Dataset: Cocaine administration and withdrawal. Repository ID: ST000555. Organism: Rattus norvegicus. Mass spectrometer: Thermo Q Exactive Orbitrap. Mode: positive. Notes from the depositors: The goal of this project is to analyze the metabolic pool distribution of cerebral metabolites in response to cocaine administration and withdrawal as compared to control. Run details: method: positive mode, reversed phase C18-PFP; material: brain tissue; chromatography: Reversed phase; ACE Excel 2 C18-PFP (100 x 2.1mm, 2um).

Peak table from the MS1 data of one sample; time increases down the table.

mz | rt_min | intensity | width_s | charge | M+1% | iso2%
561.4 | 4.36 | 7.5e4 | 2 | - | - | -
568.8 | 4.36 | 5.6e4 | 4 | - | - | -
380.3 | 4.36 | 5.1e4 | 2 | 1 | 29 | -
867.2 | 4.36 | 3.6e4 | 3 | 1 | 46 | -
953.6 | 4.36 | 5.8e4 | 3 | 1 | 71 | -
957.8 | 4.36 | 5.4e4 | 3 | - | - | -
959.6 | 4.36 | 4.5e4 | 2 | 1 | 47 | -
561.9 | 4.36 | 3.9e4 | 4 | - | - | -
567.1 | 4.37 | 1.4e5 | 3 | - | - | -
954.1 | 4.37 | 7.4e4 | 4 | - | - | -
576.2 | 4.38 | 7.3e4 | 2 | 1 | 53 | -
570.3 | 4.38 | 4.9e4 | 3 | - | - | -
564.7 | 4.38 | 3.9e4 | 2 | 1 | 30 | -
583.6 | 4.38 | 4.1e4 | 2 | - | - | -
584.7 | 4.39 | 3.9e4 | 2 | - | - | -
242.0 | 4.40 | 8.2e4 | 2 | - | - | -
452.1 | 4.40 | 7.1e4 | 2 | 1 | 37 | -
921.5 | 4.40 | 6.1e4 | 3 | 1 | 47 | -
591.0 | 4.40 | 5.7e4 | 2 | - | - | -
231.1 | 4.40 | 4.3e4 | 2 | - | - | -
214.1 | 4.40 | 3.5e4 | 4 | - | - | -
454.3 | 4.40 | 9.2e4 | 6 | 1 | 31 | -
921.1 | 4.40 | 7.1e4 | 4 | 1 | 52 | -
982.0 | 4.40 | 6.4e4 | 2 | 1 | 98 | -
987.7 | 4.40 | 5.9e4 | 4 | - | - | -
984.2 | 4.40 | 3.8e4 | 3 | - | - | -
976.6 | 4.41 | 9.4e4 | 3 | - | - | -
989.3 | 4.41 | 5.6e4 | 2 | - | - | -
914.5 | 4.41 | 5.3e4 | 3 | 1 | 44 | -
909.1 | 4.41 | 4.9e4 | 3 | 1 | 70 | -
929.7 | 4.41 | 3.7e4 | 5 | - | - | -
929.1 | 4.41 | 3.2e4 | 4 | - | - | -
95.7 | 4.42 | 1.1e5 | 3 | - | - | -
920.2 | 4.42 | 7.1e4 | 3 | - | - | -
463.0 | 4.42 | 6.6e4 | 2 | - | - | -
605.5 | 4.42 | 6.5e4 | 2 | - | - | -
983.5 | 4.42 | 3.2e4 | 6 | - | - | -
456.5 | 4.43 | 3.3e4 | 3 | - | - | -
625.9 | 4.43 | 1.3e5 | 2 | - | - | -
474.0 | 4.43 | 9.8e4 | 2 | 1 | 38 | -
